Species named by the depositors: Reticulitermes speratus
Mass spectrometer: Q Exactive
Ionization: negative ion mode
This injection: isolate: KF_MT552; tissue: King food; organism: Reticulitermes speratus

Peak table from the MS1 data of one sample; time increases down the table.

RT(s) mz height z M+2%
904 267.9104 1.0e4 - -
904 315.1351 1.0e4 - -
904 373.1877 9.4e3 - -
908 419.1931 1.4e4 - -
908 315.8504 1.0e4 - -
908 407.1917 9.4e3 - -
910 358.8106 2.0e4 - -
910 405.8644 1.6e4 - -
910 277.8768 1.4e4 - -
910 329.1247 1.3e4 - -
910 335.8619 9.3e3 - -
912 241.8998 1.1e4 - -
912 359.1715 9.0e3 - -
914 224.9651 9.5e3 - -
914 303.1090 9.1e3 - -
915 363.8919 1.8e4 - -
915 302.8990 1.5e4 - -
915 231.0060 1.2e4 - -
915 237.8878 1.1e4 - -
917 305.9266 1.5e4 - -
917 363.9051 1.1e4 - -
917 313.8719 1.1e4 - -
919 325.8623 1.5e4 - -
919 342.0521 1.4e4 - -
921 486.0739 1.1e4 - -
921 313.1297 1.1e4 - -
923 457.1210 1.1e4 - -
923 259.0826 9.9e3 - -
925 421.8416 2.0e4 - -
925 424.8189 1.9e4 - -
925 382.0008 1.3e4 - -
925 238.9568 1.2e4 - -
925 364.9108 9.5e3 - -
927 409.3081 1.4e4 - -
929 317.9661 1.5e4 - -
929 375.1667 1.5e4 - -
929 550.8000 1.2e4 - -
929 324.9430 1.2e4 - -
931 321.9047 2.3e4 - -
931 290.9339 1.2e4 - -
931 226.9656 1.2e4 - -
931 330.8863 1.1e4 - -
931 327.1812 1.0e4 - -
934 453.8589 1.6e4 - -
934 378.9815 1.3e4 - -
934 343.1402 1.2e4 - -
934 419.1933 1.1e4 - -
936 475.8095 5.2e4 - -
936 246.8639 5.1e4 - -
936 416.8474 5.0e4 - -
936 478.8184 4.8e4 - -
936 338.8746 4.8e4 - -
936 334.8803 4.8e4 - -
936 229.9370 4.7e4 - -
936 360.8816 4.6e4 - -
936 364.9104 4.1e4 - -
936 493.8193 4.1e4 - -
936 237.9300 4.0e4 - -
936 369.8437 3.1e4 - -
936 344.8656 3.0e4 - -
936 376.8915 2.8e4 - -
936 342.8252 2.8e4 - -
936 278.8532 2.6e4 - -
936 262.8584 2.4e4 - -
936 365.8503 2.1e4 - -
936 419.9857 2.1e4 - -
936 344.9794 1.7e4 - -
936 337.9169 1.7e4 - -
936 384.0550 1.6e4 - -
936 355.8628 1.6e4 - -
936 317.8805 1.6e4 - -
936 336.8798 1.4e4 - -
936 237.9242 1.2e4 - -
939 340.8602 4.0e4 - -
939 337.8625 3.4e4 - -
939 455.7878 1.7e4 - -
939 457.7864 1.4e4 - -
939 315.1088 1.2e4 - -
939 240.9023 1.2e4 - -
939 328.9846 1.1e4 - -
939 340.8904 1.1e4 - -
939 286.9094 1.1e4 - -
939 316.8493 1.1e4 - -
939 315.8934 9.9e3 - -
941 225.9598 2.0e4 - -
941 317.1608 1.3e4 - -
941 285.1344 1.1e4 - -
941 245.9468 1.1e4 - -
941 321.8858 1.1e4 - -
943 469.8322 1.4e4 - -
943 281.0033 9.0e3 - -
948 405.8646 1.5e4 - -
948 378.7792 1.4e4 - -
948 303.1088 1.0e4 - -
950 241.9462 1.7e4 - -
950 328.9043 1.6e4 - -
950 366.8875 1.5e4 - -
950 407.8627 1.3e4 - -
950 298.2471 1.3e4 - -
950 245.9835 1.2e4 - -
950 361.0112 1.1e4 - -
952 363.9563 2.4e4 - -
952 425.8646 1.4e4 - -
952 317.8484 1.2e4 - -
952 377.9388 1.1e4 - -
952 323.8735 9.6e3 - -
952 243.0873 9.6e3 - -
954 466.8349 2.0e4 - -
954 423.8370 1.5e4 - -
954 259.0224 1.1e4 - -
954 281.8544 1.0e4 - -
956 230.9859 1.4e4 - -
956 375.1666 1.1e4 - -
958 305.9268 1.3e4 - -
958 403.1980 1.2e4 - -
958 226.9657 1.1e4 - -
958 255.0876 9.8e3 - -
960 363.8918 1.9e4 - -
960 346.0563 1.5e4 - -
960 373.1512 1.3e4 - -
962 508.7993 5.8e4 - -
962 475.8091 2.6e4 - -
964 274.8591 3.3e4 - -
964 349.8683 3.0e4 - -
964 364.8750 1.7e4 - -
964 334.8804 1.4e4 - -
964 327.1811 1.3e4 - -
964 258.9592 1.3e4 - -
964 356.9236 1.2e4 - -
964 271.9293 1.2e4 - -
964 252.9966 1.1e4 - -
964 289.1295 1.1e4 - -
964 358.8108 1.0e4 - -
967 291.8654 1.4e4 - -
967 298.9140 1.2e4 - -
967 486.0740 9.6e3 - -
969 242.9434 4.5e4 - -
969 389.1823 1.2e4 - -
969 374.9898 1.1e4 - -
969 313.2388 1.1e4 - -
969 469.8314 9.9e3 - -
969 307.8908 9.4e3 - -
970 331.1403 2.1e4 - -
970 480.1717 1.2e4 - -
970 333.1558 1.2e4 - -
970 273.1348 1.1e4 - -
970 313.1656 1.1e4 - -
970 303.1089 1.0e4 - -
970 237.9075 9.6e3 - -
973 339.8768 1.5e4 - -
973 407.8624 1.4e4 - -
973 310.8576 1.4e4 - -
973 231.0873 1.2e4 - -
973 335.9244 1.2e4 - -
973 378.9814 1.1e4 - -
973 278.9875 1.1e4 - -
973 337.8773 1.1e4 - -
973 297.8275 1.0e4 - -
973 334.9562 9.1e3 - -
975 365.2373 3.3e4 - -
975 405.8644 1.6e4 - -
976 344.9794 1.3e4 - -
976 372.9020 1.2e4 - -
976 313.8720 1.1e4 - -
978 437.8153 2.2e4 - -
978 382.0007 1.9e4 - -
978 315.1450 1.7e4 - -
978 277.9039 1.7e4 - -
978 274.9371 1.5e4 - -
978 359.1716 1.5e4 - -
978 231.8708 1.4e4 - -
980 345.1558 1.7e4 - -
980 324.8465 1.4e4 - -
980 417.1774 1.3e4 - -
982 272.9589 2.2e4 - -
982 467.3750 1.9e4 - -
982 257.1030 1.7e4 - -
982 336.8798 1.2e4 - -
982 299.8825 1.1e4 - -
982 283.1918 1.0e4 - -
984 317.1607 1.7e4 - -
984 449.8468 1.7e4 - -
984 299.2596 1.5e4 - -
984 239.1288 1.3e4 - -
984 237.9243 1.0e4 - -
986 241.9463 1.7e4 - -
986 276.9072 1.3e4 - -
986 323.9101 1.0e4 - -
986 441.8100 8.9e3 - -
988 264.0303 5.7e4 - -
988 326.9088 4.7e4 - -
988 319.9059 4.5e4 - -
989 434.1659 1.2e4 - -
989 281.0031 9.2e3 - -
992 321.9046 1.9e4 - -
992 312.9130 1.4e4 - -
992 249.1498 1.0e4 - -
992 277.8768 8.8e3 - -
994 363.9560 2.0e4 - -
994 353.8833 1.4e4 - -
994 480.9913 1.3e4 - -
994 298.9141 1.1e4 - -
996 320.9510 1.4e4 - -
996 308.8578 1.1e4 - -
996 337.8888 1.1e4 - -
996 385.8342 1.1e4 - -
996 373.1871 9.9e3 - -
998 681.2990 3.2e4 - -
998 387.1669 1.3e4 - -
998 384.0551 1.2e4 - -
998 310.9312 9.2e3 - -
1000 335.9248 9.8e3 - -
1002 489.2785 4.5e4 - -
1002 356.1303 2.8e4 - -
1002 342.0520 1.6e4 - -
1002 287.1140 1.5e4 - -
1002 243.0872 1.2e4 - -
1004 414.1360 2.5e4 - -
1004 347.1717 1.3e4 - -
1004 292.8965 1.1e4 - -
1004 291.9111 9.2e3 - -
1006 254.9395 1.4e4 - -
1006 313.1656 1.3e4 - -
1006 324.8466 1.1e4 - -
1006 231.0059 9.0e3 - -
1010 257.1032 1.3e4 - -
1010 334.8805 1.2e4 - -
1010 377.9389 1.1e4 - -
1012 655.4236 2.3e4 - -
1012 325.8625 1.5e4 - -
1012 298.2471 1.3e4 - -
1012 241.1079 1.0e4 - -
1012 277.0119 9.4e3 - -
1013 701.4290 5.4e4 - -
1013 257.1396 1.1e4 - -
1013 299.8826 1.1e4 - -
1013 298.1564 1.1e4 - -
1013 333.1560 9.7e3 - -
1013 223.9627 9.1e3 - -
1015 359.8712 1.6e4 - -
1015 230.9859 1.5e4 - -
1015 359.1717 1.2e4 - -
1015 259.0225 1.1e4 - -
1017 285.2437 2.8e4 - -
1017 315.1091 1.3e4 - -
1017 340.8905 1.2e4 - -
1017 283.9133 1.1e4 - -
1017 344.8664 1.1e4 - -
1017 417.2869 8.9e3 - -
1019 372.9019 1.3e4 - -
1019 303.1089 9.8e3 - -
1021 382.8748 1.5e4 - -
1021 231.0871 1.4e4 - -
1021 290.9340 1.3e4 - -
1021 361.1512 1.2e4 - -
1021 425.8641 1.2e4 - -
1021 310.8585 1.2e4 - -
1021 466.8349 1.1e4 - -
1021 337.8772 1.1e4 - -
1023 409.2633 2.7e4 - -
1023 359.9743 1.9e4 - -
1023 521.2153 1.5e4 - -
1023 343.8939 1.4e4 - -
1023 249.1498 1.3e4 - -
1023 392.8707 1.2e4 - -
1023 258.9591 1.2e4 - -
1023 259.9337 1.1e4 - -
1023 273.1347 1.1e4 - -
1023 242.9758 1.0e4 - -
1024 229.8740 3.2e4 - -
1024 265.8511 1.8e4 - -
1024 317.9660 1.7e4 - -
1024 249.9712 1.7e4 - -
1024 328.9043 1.7e4 - -
1024 259.1188 1.4e4 - -
1024 447.2244 1.3e4 - -
1024 223.0280 1.1e4 - -
1024 337.8890 1.1e4 - -
1024 356.9240 1.1e4 - -
1024 346.0562 9.1e3 - -
1026 320.8644 2.3e4 - -
1026 261.8512 2.1e4 - -
1026 254.9759 1.8e4 - -
1026 437.8150 1.7e4 - -
1026 351.9051 1.5e4 - -
1026 314.8515 1.4e4 - -
1026 246.8643 1.3e4 - -
1026 277.8769 1.2e4 - -
1026 453.8590 1.2e4 - -
1026 359.1353 1.1e4 - -
1026 367.9082 1.0e4 - -
1026 292.8968 9.7e3 - -
1029 335.8915 3.4e4 - -
1029 315.8504 1.2e4 - -
1031 346.8645 3.2e4 - -
1031 256.8933 2.6e4 - -
1031 327.9559 2.2e4 - -
1031 496.7913 2.1e4 - -
1031 317.9175 2.0e4 - -
1031 290.8542 1.7e4 - -
1031 371.9015 1.7e4 - -
1031 505.8033 1.6e4 - -
1031 408.8805 1.5e4 - -
1031 521.8151 1.5e4 - -
1031 421.8418 1.3e4 - -
1031 358.8106 1.2e4 - -
1031 231.8711 1.2e4 - -
1031 337.9530 1.1e4 - -
1031 259.0825 1.1e4 - -
1031 324.8462 9.0e3 - -
1033 498.7869 2.5e4 - -
1033 317.8804 1.7e4 - -
1033 357.1559 1.1e4 - -
1033 309.9573 1.1e4 - -
1033 242.1760 1.1e4 - -
1035 299.2229 4.0e4 - -
1035 257.9544 2.1e4 - -
1035 375.8442 1.9e4 - -
1035 326.8468 1.6e4 3 -
1035 423.8375 1.3e4 - -
1035 371.1717 1.0e4 - -
1037 387.1668 1.1e4 - -
1039 519.2773 1.7e4 - -
1039 230.9859 1.7e4 - -
1039 301.1295 1.3e4 - -
1039 355.2860 1.2e4 - -
1039 305.9179 1.0e4 - -
1041 466.3032 5.4e4 - -
1041 473.2707 5.2e4 - -
1041 434.8596 2.0e4 - -
1041 478.8181 2.0e4 - -
1041 492.1958 1.7e4 - -
1041 339.8770 1.4e4 - -
1041 255.9346 1.4e4 - -
1041 361.1510 1.2e4 - -
1041 257.1396 1.1e4 - -
1041 306.9281 8.9e3 - -
1043 525.8088 5.5e4 - -
1043 241.8919 1.3e4 - -
1043 302.8990 1.2e4 - -
1043 505.8035 1.2e4 - -
1043 320.9523 1.0e4 - -
1045 489.2355 1.4e4 - -
1045 346.0560 1.3e4 - -
1045 310.9312 9.5e3 - -
1047 342.0078 1.9e4 - -
1047 471.8323 1.2e4 - -
1047 238.9569 9.7e3 - -
1049 299.1137 1.3e4 - -
1049 333.1559 1.3e4 - -
1049 417.1776 9.2e3 - -
1051 276.9072 1.4e4 - -
1051 401.1823 1.3e4 - -
1051 371.0057 1.1e4 - -
1053 439.8151 2.2e4 - -
1053 720.4482 1.7e4 - -
1053 387.8760 1.4e4 - -
1053 353.8837 1.2e4 - -
1053 377.9385 1.1e4 - -
1053 385.8348 1.0e4 - -
1053 226.9178 9.9e3 - -
1053 313.1653 9.3e3 - -
1053 397.3328 9.2e3 - -
1055 387.8344 1.3e4 - -
1055 373.1872 1.2e4 - -
1055 313.9686 1.1e4 - -
1057 349.8677 1.3e4 - -
1061 299.2594 1.7e4 - -
1061 289.1296 1.5e4 - -
1061 231.0058 1.2e4 - -
1061 298.2470 1.1e4 - -
1061 285.0982 1.1e4 - -
1063 403.1980 1.7e4 - -
1063 562.1681 1.2e4 - -
1063 351.9049 1.2e4 - -
1063 231.0871 1.1e4 - -
1063 223.0280 9.2e3 - -
1065 365.2467 4.0e4 - -
1065 513.2267 2.9e4 - -
1065 454.1352 1.9e4 - -
1065 337.8628 1.6e4 - -
1065 480.1713 1.1e4 - -
1067 622.1239 5.0e4 - -
1067 604.1516 4.8e4 - -
1067 588.1731 4.3e4 - -
1067 529.8028 4.2e4 - -
1067 496.1583 2.9e4 - -
1067 495.2223 2.4e4 - -
1067 376.8918 2.0e4 - -
1067 237.9073 1.4e4 - -
1067 486.0745 1.3e4 - -
1067 374.9902 1.2e4 - -
1067 335.8623 1.2e4 - -
1067 387.2031 1.1e4 - -
1067 252.9967 1.0e4 - -
1067 241.8996 9.4e3 - -
1070 371.9014 1.5e4 - -
1070 463.2198 1.5e4 - -
1070 382.0007 1.5e4 - -
1070 425.3277 1.3e4 - -
